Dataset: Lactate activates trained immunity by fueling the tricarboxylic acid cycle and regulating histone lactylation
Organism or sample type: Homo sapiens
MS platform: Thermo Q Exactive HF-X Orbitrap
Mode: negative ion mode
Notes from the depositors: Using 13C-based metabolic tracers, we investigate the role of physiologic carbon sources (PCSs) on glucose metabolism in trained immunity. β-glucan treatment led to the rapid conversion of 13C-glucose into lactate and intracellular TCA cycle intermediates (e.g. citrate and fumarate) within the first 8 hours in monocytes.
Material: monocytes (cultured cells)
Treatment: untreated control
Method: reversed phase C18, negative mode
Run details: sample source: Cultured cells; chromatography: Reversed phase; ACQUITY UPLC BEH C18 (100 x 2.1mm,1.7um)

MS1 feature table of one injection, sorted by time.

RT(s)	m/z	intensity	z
563	297.223	7.7e3	-
563	389.255	4.8e3	-
564	331.268	5.1e4	-
564	317.174	1.6e4	-
564	299.223	5.3e3	-
565	371.260	3.5e4	1
565	227.202	1.9e4	-
565	158.979	1.9e4	-
565	311.260	1.2e4	-
565	377.226	1.0e4	-
565	333.221	8.8e3	-
565	375.201	8.2e3	-
565	151.062	7.5e3	-
565	337.201	7.4e3	-
565	167.975	6.8e3	-
565	166.983	6.0e3	-
565	275.166	5.3e3	-
565	167.035	5.1e3	-
566	357.190	1.6e4	1
566	353.188	6.9e3	-
566	380.206	5.3e3	-
566	337.143	1.9e4	-
566	331.205	1.3e4	-
566	378.265	1.2e4	-
566	367.232	8.1e3	-
567	301.167	5.7e4	1
567	377.230	1.5e4	-
567	348.171	1.4e4	-
567	339.141	7.7e3	-
567	337.185	6.7e3	-
567	377.142	6.1e3	-
567	183.010	5.2e3	-
567	367.641	4.0e3	-
567	348.222	3.9e4	1
567	309.244	1.6e4	1
567	311.202	1.5e4	-
567	302.166	5.2e3	-
567	335.260	5.1e3	-
567	397.216	5.1e3	-
568	393.172	4.5e4	1
